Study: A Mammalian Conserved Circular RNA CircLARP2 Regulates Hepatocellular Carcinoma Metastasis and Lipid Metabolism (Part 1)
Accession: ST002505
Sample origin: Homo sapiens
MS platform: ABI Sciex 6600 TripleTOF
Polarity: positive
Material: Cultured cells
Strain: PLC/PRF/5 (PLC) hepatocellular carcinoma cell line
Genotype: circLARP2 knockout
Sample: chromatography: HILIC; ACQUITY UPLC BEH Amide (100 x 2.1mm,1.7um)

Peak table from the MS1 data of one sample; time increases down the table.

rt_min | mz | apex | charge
6.10 | 660.425 | 5.7e6 | 1
6.10 | 688.456 | 1.9e6 | 1
6.10 | 632.393 | 1.8e6 | 1
6.17 | 312.325 | 3.7e6 | 1
6.20 | 697.657 | 5.8e6 | 1
6.20 | 487.332 | 2.4e6 | 1
6.22 | 490.280 | 2.7e6 | 1
6.22 | 482.351 | 2.5e6 | 1
6.24 | 422.293 | 6.6e6 | 1
6.24 | 759.627 | 6.2e6 | 1
6.24 | 282.278 | 4.4e6 | -
6.24 | 463.320 | 4.2e6 | 1
6.24 | 385.273 | 2.3e6 | 1
6.24 | 722.531 | 1.8e6 | 1
6.25 | 321.314 | 2.0e7 | 1
6.25 | 303.304 | 6.3e6 | 1
6.25 | 647.511 | 3.8e6 | 1
6.25 | 268.263 | 2.9e6 | -
6.25 | 254.247 | 2.1e6 | -
6.25 | 226.216 | 1.9e6 | -
6.29 | 528.497 | 2.2e6 | 1
6.45 | 586.467 | 4.6e6 | 1
6.48 | 513.535 | 5.9e6 | 1
6.50 | 882.568 | 2.5e6 | 1
6.50 | 650.474 | 2.5e6 | 1
6.54 | 360.323 | 2.2e6 | 1
6.55 | 673.526 | 5.1e6 | 1
6.57 | 451.367 | 2.7e6 | 1
6.60 | 962.669 | 1.1e7 | 1
6.60 | 939.594 | 8.0e6 | 1
6.60 | 934.638 | 6.8e6 | 1
6.62 | 955.568 | 8.7e6 | 1
6.75 | 676.490 | 2.7e6 | 1
6.78 | 882.569 | 3.9e6 | 1
6.80 | 484.472 | 1.4e7 | 1
6.84 | 344.294 | 8.8e6 | 1
7.05 | 615.367 | 4.0e6 | 1
7.05 | 660.425 | 3.0e6 | 1
7.07 | 661.527 | 5.6e6 | 1
7.14 | 776.578 | 1.2e7 | 1
7.16 | 798.561 | 2.3e6 | 1
7.21 | 780.537 | 9.4e6 | 1
7.23 | 719.568 | 4.9e6 | 1
7.25 | 736.524 | 2.4e6 | 1
7.30 | 752.521 | 8.5e6 | 1
7.34 | 687.542 | 2.9e6 | 1
7.34 | 701.477 | 2.4e6 | 1
7.36 | 1372.794 | 2.2e6 | 1
7.36 | 597.486 | 1.9e6 | 1
7.38 | 691.537 | 3.2e6 | 1
7.48 | 556.529 | 1.1e7 | 1
7.48 | 623.502 | 4.8e6 | 1
7.48 | 512.466 | 2.8e6 | 1
7.50 | 780.537 | 1.5e7 | 1
7.50 | 802.518 | 1.9e6 | -
7.51 | 905.513 | 2.1e6 | 1
7.53 | 662.510 | 2.4e6 | 1
7.60 | 717.552 | 1.8e7 | 1
7.60 | 608.463 | 1.3e7 | 1
7.60 | 634.479 | 5.2e6 | 1
7.60 | 739.534 | 3.9e6 | 1
7.60 | 1338.787 | 3.7e6 | 1
7.60 | 1394.748 | 2.4e6 | 1
7.60 | 690.505 | 2.4e6 | 1
7.60 | 1018.626 | 2.4e6 | 1
7.62 | 1356.797 | 2.9e7 | 1
7.62 | 1378.779 | 2.3e7 | 1
7.62 | 806.552 | 8.0e6 | 1
7.62 | 339.289 | 6.9e6 | 1
7.62 | 1401.856 | 3.6e6 | 1
7.62 | 712.525 | 3.5e6 | 1
7.62 | 1373.824 | 3.4e6 | 1
7.62 | 1400.761 | 3.0e6 | 1
7.64 | 838.557 | 2.1e6 | -
7.64 | 866.588 | 2.1e6 | 1
7.65 | 750.562 | 4.7e6 | 1
7.65 | 843.512 | 3.4e6 | 1
7.71 | 442.353 | 3.2e6 | 1
7.72 | 878.567 | 5.0e6 | 1
7.72 | 385.273 | 3.4e6 | 1
7.72 | 1085.669 | 2.9e6 | 1
7.74 | 702.502 | 7.8e6 | 1
7.74 | 1153.718 | 6.6e6 | 1
7.74 | 1175.699 | 5.6e6 | 1
7.74 | 429.371 | 2.5e6 | 1
7.76 | 520.508 | 3.6e6 | 1
7.76 | 821.531 | 2.3e6 | -
7.76 | 682.560 | 2.1e6 | 1
7.77 | 803.520 | 2.5e6 | 1
7.79 | 713.497 | 1.2e7 | 1
7.79 | 765.510 | 6.4e6 | 1
7.79 | 1034.790 | 2.4e6 | 2
7.79 | 827.480 | 2.4e6 | 1
7.79 | 1044.641 | 1.9e6 | -
7.81 | 556.529 | 2.6e7 | 1
7.81 | 1372.059 | 7.9e6 | 1
7.81 | 638.450 | 7.7e6 | 1
7.81 | 759.494 | 4.6e6 | 1
7.81 | 694.515 | 3.0e6 | 2
7.81 | 736.490 | 2.7e6 | 1
7.81 | 729.010 | 2.2e6 | -
7.82 | 1350.077 | 6.2e6 | 1
7.82 | 657.531 | 3.8e6 | 1
7.84 | 340.357 | 5.8e6 | 1
7.84 | 366.372 | 5.5e6 | 1
7.84 | 794.552 | 4.5e6 | -
7.84 | 722.533 | 4.4e6 | -
7.84 | 1022.660 | 1.9e6 | -
7.86 | 800.518 | 1.4e7 | 1
7.86 | 776.577 | 6.7e6 | 1
7.86 | 623.502 | 6.3e6 | 1
7.86 | 750.503 | 2.2e6 | 1
7.87 | 573.486 | 1.9e6 | 1
7.90 | 856.573 | 5.2e6 | 1
7.90 | 311.257 | 2.7e6 | -
7.90 | 614.498 | 2.5e6 | -
7.90 | 492.476 | 2.4e6 | -
7.90 | 1375.021 | 2.3e6 | -
7.92 | 716.461 | 8.9e6 | 1
7.92 | 768.474 | 8.6e6 | 1
7.92 | 541.565 | 3.9e6 | 1
7.92 | 834.592 | 3.9e6 | 1
7.92 | 641.413 | 2.9e6 | 1
7.92 | 816.581 | 2.5e6 | 1
7.92 | 762.457 | 2.5e6 | -
7.92 | 830.444 | 2.3e6 | 1
7.94 | 1356.003 | 6.5e6 | 1
7.94 | 1377.984 | 6.3e6 | 1
7.94 | 690.504 | 3.6e6 | 1
7.95 | 763.459 | 2.0e6 | -
7.97 | 750.563 | 5.4e6 | 1
7.99 | 820.568 | 1.9e6 | 1
8.00 | 649.518 | 8.6e6 | 1
8.00 | 1401.038 | 6.1e6 | 1
8.00 | 1379.060 | 5.4e6 | 1
8.00 | 824.578 | 4.8e6 | 1
8.02 | 1424.090 | 1.3e7 | 1
8.02 | 739.513 | 1.1e7 | 1
8.02 | 854.567 | 1.1e7 | 1
8.02 | 826.534 | 9.4e6 | 1
8.02 | 748.546 | 9.0e6 | 1
8.02 | 766.533 | 6.7e6 | 1
8.02 | 664.466 | 5.7e6 | 1
8.02 | 785.509 | 3.8e6 | 1
8.02 | 1505.103 | 2.4e6 | 1
8.03 | 1402.115 | 8.8e6 | 1
8.03 | 791.526 | 6.2e6 | 1
8.03 | 683.546 | 3.9e6 | 1
8.03 | 776.576 | 3.6e6 | -
8.03 | 1528.087 | 3.1e6 | -
8.03 | 720.530 | 2.3e6 | 2
8.03 | 1382.018 | 1.8e6 | -
8.08 | 1405.072 | 9.7e6 | 1
8.08 | 1427.051 | 9.0e6 | 1
8.08 | 808.511 | 8.0e6 | 1
8.08 | 1077.281 | 2.4e6 | -
8.08 | 722.513 | 2.3e6 | -
8.10 | 1408.033 | 1.4e7 | 1
8.10 | 1430.014 | 8.4e6 | 1
8.10 | 1358.814 | 3.0e6 | -
8.10 | 860.606 | 3.0e6 | -
8.10 | 1078.762 | 2.4e6 | -
8.10 | 1508.065 | 2.0e6 | 1
8.11 | 742.476 | 1.2e7 | 1
8.11 | 794.489 | 9.0e6 | 1
8.11 | 518.492 | 2.8e6 | -
8.11 | 256.263 | 2.8e6 | -
8.11 | 1217.018 | 2.1e6 | -
8.13 | 719.569 | 3.7e6 | 1
8.13 | 283.262 | 2.9e6 | -
8.13 | 667.428 | 2.9e6 | -
8.13 | 788.472 | 2.6e6 | 1
8.13 | 660.495 | 2.1e6 | -
8.13 | 850.594 | 1.9e6 | -
8.14 | 794.553 | 7.6e6 | 1
8.14 | 880.586 | 6.0e6 | -
8.14 | 882.588 | 3.9e6 | 1
8.16 | 834.526 | 1.4e7 | -
8.16 | 903.495 | 3.3e6 | -
8.16 | 1458.047 | 3.0e6 | -
8.16 | 842.594 | 2.5e6 | -
8.16 | 1216.016 | 2.0e6 | -
8.17 | 809.571 | 9.0e6 | 1
8.18 | 859.531 | 1.3e7 | 1
8.18 | 881.589 | 2.6e6 | -
8.20 | 881.513 | 1.5e7 | 1
8.20 | 876.558 | 1.4e7 | 1
8.20 | 835.530 | 1.1e7 | 1
8.20 | 904.584 | 9.8e6 | 1
8.20 | 776.518 | 6.7e6 | 1
8.20 | 857.512 | 5.9e6 | 1
8.20 | 852.555 | 4.8e6 | 1
8.20 | 736.491 | 4.2e6 | -
8.20 | 714.543 | 2.6e6 | -
8.20 | 722.531 | 2.3e6 | -
8.22 | 1073.669 | 3.1e6 | 1
8.22 | 1563.041 | 2.0e6 | -
8.22 | 696.538 | 1.9e6 | -
8.23 | 738.563 | 2.6e7 | 1
8.23 | 766.559 | 4.6e6 | 1
